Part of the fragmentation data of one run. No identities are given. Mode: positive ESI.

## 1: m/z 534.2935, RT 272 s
99.0436[15]
110.0703[16]
111.0424[64]
129.0526[15]
131.0695[15]
133.0853[72]
134.0899[18]
137.0589[28]
155.0702[50]
156.0764[20]
173.0771[27]
177.1111[41]
180.0990[24]
195.1202[26]
199.0967[29]
217.1032[84]
239.1445[20]
243.1208[19]
261.1290[100]
287.1467[34]
305.1552[91]
306.1568[17]
345.1462[19]
349.1803[91]
350.1834[28]
393.2067[98]
433.2027[15]
437.2324[69]
459.2146[28]
461.2364[17]
463.2520[22]
477.2279[20]
481.2578[26]
521.2537[32]

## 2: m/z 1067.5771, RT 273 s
131.0693[1]
133.0852[3]
134.0905[1]
155.0744[1]
162.1150[1]
177.1090[2]
178.1133[1]
199.0966[1]
201.1112[1]
204.0863[1]
217.1138[1]
244.1211[1]
249.1342[1]
274.0895[1]
283.1736[1]
287.1483[1]
288.1546[1]
331.1733[1]
375.1985[1]
419.2290[1]
1046.6040[1]
1047.5913[1]
1063.6315[1]
1067.5782[100]

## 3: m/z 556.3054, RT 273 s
111.0432[27]
120.0814[16]
131.0690[17]
133.0849[88]
137.0579[36]
155.0681[25]
173.0765[43]
177.1095[37]
181.0862[16]
195.1215[19]
199.0950[24]
213.1258[15]
217.1027[58]
218.1056[14]
239.1492[19]
243.1268[17]
261.1285[59]
287.1462[29]
305.1566[77]
306.1588[15]
331.1743[20]
349.1820[70]
375.2011[21]
393.2054[100]
394.2069[20]
419.2270[15]
437.2336[89]
438.2376[31]
463.2523[14]
478.2436[15]
481.2579[29]
482.2578[16]
503.2424[17]
521.2482[17]
525.2798[16]
547.2649[16]

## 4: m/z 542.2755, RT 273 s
111.0439[4]
120.0767[1]
133.0857[9]
155.0695[3]
166.0547[2]
173.0774[2]
177.1113[5]
188.0681[1]
189.0421[3]
199.0955[2]
207.0508[3]
213.1552[2]
217.1043[5]
233.0695[4]
243.1204[2]
251.0787[5]
261.1289[4]
277.0949[4]
287.1480[2]
302.1517[2]
305.1538[3]
321.1223[1]
331.1715[2]
349.1813[4]
350.1845[1]
365.1488[2]
375.1995[2]
393.2082[6]
420.2094[2]
437.2321[3]
459.2204[2]
498.2468[3]
520.2616[11]
520.7631[6]
521.2602[2]
542.2756[100]

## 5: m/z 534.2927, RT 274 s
111.0435[31]
133.0855[81]
134.0867[15]
137.0574[23]
155.0708[41]
173.0771[50]
177.1103[41]
195.1234[21]
199.0949[23]
201.1094[14]
217.1028[55]
239.1482[24]
243.1216[22]
244.1223[13]
261.1293[72]
262.1296[13]
287.1469[17]
305.1536[78]
331.1715[16]
349.1811[86]
350.1864[18]
389.1736[15]
391.1880[22]
393.2072[100]
394.2095[24]
415.1925[25]
419.2251[25]
437.2328[56]
438.2339[22]
459.2209[18]
477.2250[31]
481.2606[39]
503.2419[20]
521.2527[29]
525.2854[13]
534.2990[17]

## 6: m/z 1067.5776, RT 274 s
133.0855[2]
139.0744[1]
155.0697[1]
175.0960[1]
177.1105[2]
178.1142[1]
186.0717[1]
199.0956[1]
221.1402[1]
243.1232[1]
246.1401[1]
287.1476[1]
288.1500[1]
289.1528[1]
331.1755[1]
375.2002[1]
376.1974[1]
1046.5929[1]
1047.5974[1]
1063.6276[1]
1064.6188[1]
1067.5776[100]

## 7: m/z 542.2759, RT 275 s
111.0421[3]
120.0795[2]
133.0846[9]
137.0571[2]
155.0697[5]
173.0767[2]
175.0943[2]
177.1112[3]
183.0762[2]
188.0677[2]
189.0435[3]
195.1197[2]
207.0510[2]
217.1045[5]
229.1546[2]
233.0685[6]
239.1452[2]
243.1228[2]
251.0779[4]
261.1272[6]
277.0943[4]
287.1468[4]
305.1541[6]
321.1192[3]
331.1713[3]
349.1811[6]
365.1477[3]
393.2069[6]
433.2007[2]
437.2329[6]
445.2186[2]
481.2603[2]
520.2603[11]
520.7632[7]
521.2589[5]
542.2752[100]

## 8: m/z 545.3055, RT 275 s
95.0482[4]
111.0435[10]
127.0756[4]
133.0848[31]
137.0584[5]
155.0699[6]
173.0778[5]
177.1102[13]
189.0433[5]
199.0966[7]
207.0538[5]
217.1037[9]
233.0670[8]
243.1206[7]
251.0818[5]
261.1286[14]
277.0955[7]
287.1481[5]
305.1555[12]
321.1223[4]
349.1802[14]
350.1864[4]
375.1976[6]
393.2061[15]
437.2340[14]
438.2398[5]
520.2632[5]
520.7632[12]
521.2618[6]
542.2741[73]
542.7762[100]
543.2777[36]
543.7789[10]

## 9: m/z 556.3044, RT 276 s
95.0495[22]
111.0437[40]
120.0783[17]
125.0574[23]
131.0695[18]
133.0854[81]
137.0570[32]
155.0692[54]
173.0799[27]
175.0944[26]
177.1105[55]
180.1010[29]
187.1057[23]
195.1207[21]
199.0947[34]
213.1202[29]
217.1039[47]
243.1189[37]
261.1282[90]
287.1474[31]
305.1561[99]
327.1327[23]
327.2005[18]
331.1720[42]
349.1812[98]
350.1850[22]
389.1784[17]
393.2055[100]
394.2105[29]
419.2189[19]
437.2324[76]
459.2162[17]
477.2299[38]
481.2560[33]
521.2501[35]
556.2996[22]

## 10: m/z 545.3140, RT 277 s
95.0503[8]
99.0437[11]
109.0278[7]
109.0650[6]
111.0429[36]
113.0594[16]
125.0588[8]
131.0700[8]
133.0853[100]
134.0885[7]
137.0587[18]
139.0718[6]
151.0948[12]
155.0687[39]
157.0845[11]
175.0957[13]
177.1105[37]
195.1210[17]
199.0955[30]
201.1173[9]
217.1062[7]
221.1343[6]
239.1470[17]
243.1215[24]
261.1280[6]
287.1470[32]
331.1721[9]
349.1794[11]
375.1989[6]
393.2076[10]
437.2333[6]
481.2537[6]
542.2764[49]
542.7753[52]
543.2759[14]
543.7832[8]

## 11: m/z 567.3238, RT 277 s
111.0429[9]
133.0850[38]
137.0592[9]
155.0694[13]
177.1103[14]
189.0406[4]
195.1205[4]
199.0937[4]
217.1045[7]
233.0693[7]
243.1214[10]
261.1281[7]
277.0927[5]
287.1470[8]
305.1550[7]
331.1731[7]
349.1820[10]
375.1975[5]
393.2055[9]
437.2330[7]
438.2451[4]
542.2733[11]
542.7764[8]
564.2872[80]
564.7886[100]
565.2890[32]
565.7885[14]

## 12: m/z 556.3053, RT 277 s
111.0448[19]
113.0582[12]
125.0583[12]
133.0852[100]
137.0589[17]
155.0687[31]
173.0771[26]
175.0925[14]
177.1100[40]
180.1012[12]
195.1207[17]
199.0944[22]
213.1239[18]
217.1021[88]
243.1189[21]
261.1290[76]
287.1459[26]
305.1542[45]
306.1573[15]
331.1695[16]
349.1813[70]
350.1832[23]
371.1662[13]
375.1996[12]
391.1923[15]
393.2073[60]
415.1891[24]
433.2011[14]
437.2339[60]
438.2331[12]
459.2191[13]
477.2268[18]
481.2594[31]
521.2527[15]
547.2684[12]
549.2833[12]

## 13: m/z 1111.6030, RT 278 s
131.0683[1]
133.0854[3]
134.0875[1]
137.0589[1]
155.0704[1]
159.0919[1]
175.0961[1]
177.1122[3]
178.1128[1]
181.0863[1]
199.0975[1]
204.0852[1]
221.1366[1]
222.1411[1]
243.1228[1]
283.1725[1]
287.1499[2]
313.1648[1]
331.1731[1]
332.1737[2]
333.1827[1]
333.2310[1]
375.1980[1]
376.1984[1]
419.2288[1]
465.2639[1]
551.3003[1]
1090.6248[1]
1091.6355[1]
1107.6448[1]
1108.6484[1]
1111.6041[100]

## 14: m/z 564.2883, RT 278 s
111.0428[3]
113.0582[2]
133.0847[11]
137.0589[2]
155.0690[4]
173.0780[2]
175.0966[2]
177.1104[4]
189.0418[2]
195.1227[2]
199.0943[3]
207.0517[2]
217.1030[7]
233.0678[4]
239.1453[2]
243.1214[3]
252.0844[1]
261.1302[5]
277.0941[4]
287.1472[4]
305.1539[5]
331.1717[2]
349.1804[5]
365.1474[2]
375.2007[1]
393.2069[5]
394.2113[2]
419.2256[1]
437.2332[6]
438.2414[1]
445.2185[2]
481.2583[3]
503.2412[2]
542.2755[7]
542.7767[5]
564.2877[100]

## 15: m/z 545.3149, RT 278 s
91.0463[7]
95.0490[8]
99.0428[9]
109.0654[7]
111.0432[30]
113.0596[9]
127.0724[6]
131.0692[7]
133.0850[100]
134.0896[8]
135.0692[6]
137.0588[25]
139.0733[6]
151.0952[7]
153.0539[6]
155.0695[27]
156.0722[5]
157.0866[8]
175.0944[8]
177.1109[35]
195.1207[16]
199.0948[27]
201.1100[5]
221.1363[9]
229.1541[5]
239.1482[11]
243.1216[15]
283.1746[6]
287.1464[17]
331.1732[10]
349.1803[6]
371.2232[5]
437.2324[5]
542.2737[15]
542.7758[18]
543.2799[6]

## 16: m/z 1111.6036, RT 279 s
126.0547[1]
133.0850[4]
134.0865[1]
137.0613[1]
158.0857[1]
175.0945[1]
176.0971[1]
177.1103[2]
178.1140[1]
199.0957[1]
200.0934[1]
204.0849[1]
219.1197[1]
221.1353[1]
225.1084[1]
239.1504[1]
243.1199[1]
244.1271[1]
257.1386[1]
274.0843[1]
283.1744[1]
287.1485[2]
288.1538[1]
289.1470[1]
314.1634[1]
331.1699[1]
332.1751[1]
375.2018[1]
376.2024[1]
419.2253[1]
420.2260[1]
1090.6211[1]
1091.6294[1]
1107.6365[1]
1108.6526[1]
1111.6039[100]

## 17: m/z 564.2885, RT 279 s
111.0424[4]
133.0852[14]
137.0591[2]
151.0962[2]
155.0693[4]
173.0762[2]
177.1098[6]
189.0404[2]
195.1218[2]
199.0966[5]
207.0512[2]
217.1025[4]
233.0685[6]
239.1456[2]
243.1194[3]
251.0785[3]
261.1299[8]
277.0948[4]
287.1465[4]
305.1550[7]
321.1195[3]
331.1722[2]
349.1818[7]
393.2071[8]
394.2082[3]
437.2321[7]
438.2354[2]
461.2390[2]
481.2613[5]
503.2476[2]
520.2587[2]
521.2546[2]
542.2742[8]
542.7762[4]
543.2777[2]
564.2883[100]

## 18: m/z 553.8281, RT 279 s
95.0491[11]
111.0425[29]
113.0590[13]
131.0715[14]
133.0846[98]
137.0600[38]
151.0949[11]
155.0688[26]
173.0768[29]
175.0953[16]
177.1104[48]
195.1210[22]
199.0946[20]
213.1238[14]
217.1027[40]
239.1473[16]
243.1209[36]
261.1289[58]
287.1483[15]
305.1536[70]
331.1701[22]
349.1809[65]
375.1978[16]
389.1762[12]
391.1956[12]
393.2069[100]
394.2068[11]
419.2240[12]
433.2044[16]
437.2328[56]
438.2338[12]
479.2451[11]
481.2596[45]
521.2520[17]
525.2839[22]
547.2670[13]

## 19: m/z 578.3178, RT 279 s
110.0694[19]
111.0437[22]
120.0791[20]
133.0851[100]
136.0733[33]
137.0589[19]
155.0682[27]
166.0872[23]
173.0777[22]
177.1102[77]
180.1011[25]
195.1206[19]
199.0991[19]
207.1122[43]
217.1032[50]
239.1513[25]
243.1230[24]
261.1279[79]
263.1331[23]
283.1164[22]
283.1710[21]
287.1489[43]
304.1657[20]
305.1534[68]
306.1600[22]
329.1580[32]
331.1707[20]
346.1876[20]
349.1805[77]
393.2075[77]
437.2329[82]
438.2381[37]
481.2592[53]
560.3182[21]
565.2735[19]
578.3253[68]

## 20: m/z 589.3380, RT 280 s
111.0434[21]
113.0588[15]
131.0686[8]
133.0854[95]
134.0878[7]
137.0586[15]
155.0693[29]
173.0767[8]
175.0947[13]
177.1110[46]
195.1224[12]
199.0944[15]
217.1043[10]
221.1356[8]
239.1472[19]
243.1211[16]
244.1245[9]
261.1282[13]
277.0931[9]
283.1746[10]
287.1465[18]
305.1559[16]
321.1207[7]
331.1740[19]
349.1803[12]
375.1999[15]
393.2087[12]
437.2326[10]
463.2536[7]
564.2899[8]
564.7886[8]
565.2870[8]
586.3001[78]
586.8024[100]
587.3067[39]
587.8032[19]

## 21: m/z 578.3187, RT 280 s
111.0449[28]
131.0678[17]
133.0844[100]
137.0587[29]
151.0956[17]
155.0691[55]
173.0767[30]
177.1107[59]
195.1211[21]
199.0937[15]
217.1040[73]
233.1286[16]
243.1208[33]
261.1285[83]
287.1461[34]
305.1560[72]
327.1388[20]
329.1559[37]
331.1728[22]
346.1845[15]
349.1816[63]
350.1852[19]
371.1638[18]
375.1994[22]
393.2073[66]
394.2092[17]
419.2247[24]
433.2047[15]
437.2313[89]
459.2196[21]
461.2341[16]
477.2281[18]
481.2610[45]
521.2534[24]
565.2776[21]
578.3195[66]

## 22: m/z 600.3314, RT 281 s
110.0707[15]
111.0432[25]
133.0846[100]
137.0576[23]
155.0686[38]
156.0741[12]
166.0895[13]
173.0758[15]
177.1108[35]
195.1201[20]
199.0944[26]
217.1029[43]
221.1386[12]
239.1477[15]
243.1227[16]
261.1288[48]
262.1350[13]
283.1745[15]
287.1469[16]
305.1548[65]
331.1737[12]
349.1823[62]
350.1836[13]
393.2061[75]
394.2128[28]
419.2215[13]
437.2344[62]
438.2382[23]
477.2316[12]
481.2581[62]
482.2619[12]
525.2866[27]
565.2774[22]
575.2858[23]
575.7859[12]
591.2983[12]

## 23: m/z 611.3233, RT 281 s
95.0493[2]
111.0419[3]
113.0584[4]
133.0852[11]
137.0588[2]
173.0788[2]
177.1124[4]
217.1016[7]
221.1373[2]
233.0657[3]
243.1207[4]
261.1293[6]
262.1313[2]
277.0935[2]
287.1459[3]
305.1556[7]
321.1211[2]
331.1704[2]
344.1668[2]
349.1819[6]
350.1825[3]
393.2080[8]
437.2318[12]
481.2578[6]
482.2658[3]
503.2435[2]
521.2526[2]
525.2852[3]
564.2861[2]
569.3159[2]
586.3033[3]
608.3141[23]
608.8165[31]
609.3165[18]
609.8171[5]
611.3229[100]

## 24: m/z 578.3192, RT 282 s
111.0433[24]
133.0852[100]
134.0901[12]
137.0584[28]
155.0688[42]
157.0847[12]
166.0854[12]
173.0783[18]
177.1107[44]
195.1211[17]
199.0945[36]
217.1028[61]
243.1205[28]
261.1290[68]
287.1476[19]
305.1545[66]
306.1560[13]
331.1732[13]
349.1801[74]
350.1866[17]
375.1975[19]
393.2077[82]
394.2124[17]
415.1925[19]
419.2242[14]
437.2325[98]
438.2362[22]
459.2170[14]
477.2280[19]
481.2595[49]
503.2449[20]
521.2547[21]
525.2850[14]
547.2681[18]
565.2773[24]
578.3195[13]

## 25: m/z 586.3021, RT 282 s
95.0495[2]
111.0431[5]
131.0682[2]
133.0850[17]
137.0594[3]
155.0692[4]
173.0768[2]
175.0946[3]
177.1106[5]
195.1210[3]
199.0953[4]
217.1047[4]
233.0678[4]
243.1216[3]
251.0792[2]
261.1293[5]
277.0953[4]
283.1742[2]
287.1471[2]
305.1531[7]
321.1189[3]
331.1752[2]
349.1804[7]
365.1464[2]
389.1736[2]
393.2076[9]
437.2337[8]
438.2384[2]
481.2590[6]
482.2623[1]
503.2440[2]
525.2863[2]
564.2883[8]
564.7885[4]
565.2874[3]
586.3018[100]

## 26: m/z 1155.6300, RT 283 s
95.0472[1]
99.0430[1]
113.0595[1]
131.0686[1]
133.0851[6]
134.0887[1]
155.0719[1]
176.0978[1]
177.1108[2]
178.1129[1]
181.0871[1]
199.0956[1]
204.0834[1]
222.1419[1]
243.1210[2]
244.1211[1]
270.1379[1]
274.1428[1]
285.1375[1]
287.0538[2]
287.1442[1]
288.0583[1]
288.1519[1]
331.1737[2]
332.1755[1]
375.1984[2]
376.2047[1]
419.2272[1]
463.2538[1]
464.2524[1]
586.2851[1]
1134.6482[1]
1135.6608[1]
1151.6835[1]
1152.6744[1]
1155.6299[100]

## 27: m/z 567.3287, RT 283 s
91.0470[4]
95.0491[8]
99.0443[8]
109.0647[7]
111.0437[25]
113.0589[10]
125.0594[8]
131.0700[10]
133.0853[100]
134.0884[5]
135.0699[4]
137.0591[19]
139.0732[5]
151.0955[6]
155.0693[32]
157.0842[8]
175.0955[10]
177.1113[39]
178.1142[6]
195.1219[12]
199.0950[19]
201.1123[6]
239.1484[17]
243.1222[14]
244.1278[5]
283.1750[6]
287.1459[15]
305.1551[6]
327.1994[7]
331.1709[8]
375.1985[8]
419.2242[5]
481.2572[6]
564.2882[14]
564.7894[13]
565.2940[7]

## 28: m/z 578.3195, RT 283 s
111.0428[22]
131.0697[14]
133.0852[100]
134.0881[13]
137.0581[11]
155.0687[26]
173.0779[20]
177.1107[38]
195.1226[18]
199.0949[14]
217.1028[46]
239.1491[17]
243.1203[26]
261.1300[50]
287.1458[13]
305.1546[49]
306.1579[9]
331.1747[12]
349.1813[54]
350.1885[11]
371.1662[10]
375.2001[10]
393.2072[82]
394.2092[25]
415.1947[9]
437.2344[62]
438.2362[21]
477.2288[14]
481.2601[54]
482.2613[13]
503.2430[11]
505.2552[13]
521.2513[12]
525.2858[20]
547.2710[9]
565.2792[14]

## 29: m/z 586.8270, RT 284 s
95.0489[15]
99.0445[12]
111.0425[27]
113.0589[10]
133.0847[100]
137.0601[12]
151.0955[8]
155.0694[33]
173.0786[11]
175.0948[10]
177.1114[45]
195.1207[12]
199.0958[22]
207.0542[9]
217.1043[24]
233.0682[15]
239.1488[8]
243.1211[21]
251.0806[10]
261.1301[27]
277.0954[13]
283.1739[10]
287.1453[23]
305.1574[19]
321.1212[9]
327.1980[9]
331.1736[18]
349.1812[34]
375.2007[15]
393.2073[42]
437.2347[32]
481.2602[31]
525.2867[19]
564.2880[30]
564.7893[14]
565.2844[9]

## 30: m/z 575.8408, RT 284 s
111.0439[18]
133.0853[100]
134.0875[11]
151.0928[9]
155.0688[17]
173.0758[25]
177.1113[61]
195.1208[16]
199.0936[15]
217.1025[29]
239.1475[15]
243.1195[23]
261.1299[40]
283.1736[9]
287.1475[18]
305.1560[47]
331.1761[10]
349.1800[56]
350.1846[8]
371.1641[8]
371.2185[9]
375.1982[10]
393.2076[61]
394.2124[13]
419.2179[12]
437.2315[55]
438.2397[11]
463.2539[12]
477.2290[9]
481.2596[34]
482.2618[12]
503.2455[10]
521.2511[8]
525.2834[13]
565.2776[14]
569.3096[10]

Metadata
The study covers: Homo sapiens, Rattus norvegicus
Mass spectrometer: maXis
Preparation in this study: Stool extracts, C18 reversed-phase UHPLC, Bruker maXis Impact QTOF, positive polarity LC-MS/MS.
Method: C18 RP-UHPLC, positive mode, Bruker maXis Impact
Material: stool
Data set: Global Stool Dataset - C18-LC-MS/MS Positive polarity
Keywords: Stool
MassIVE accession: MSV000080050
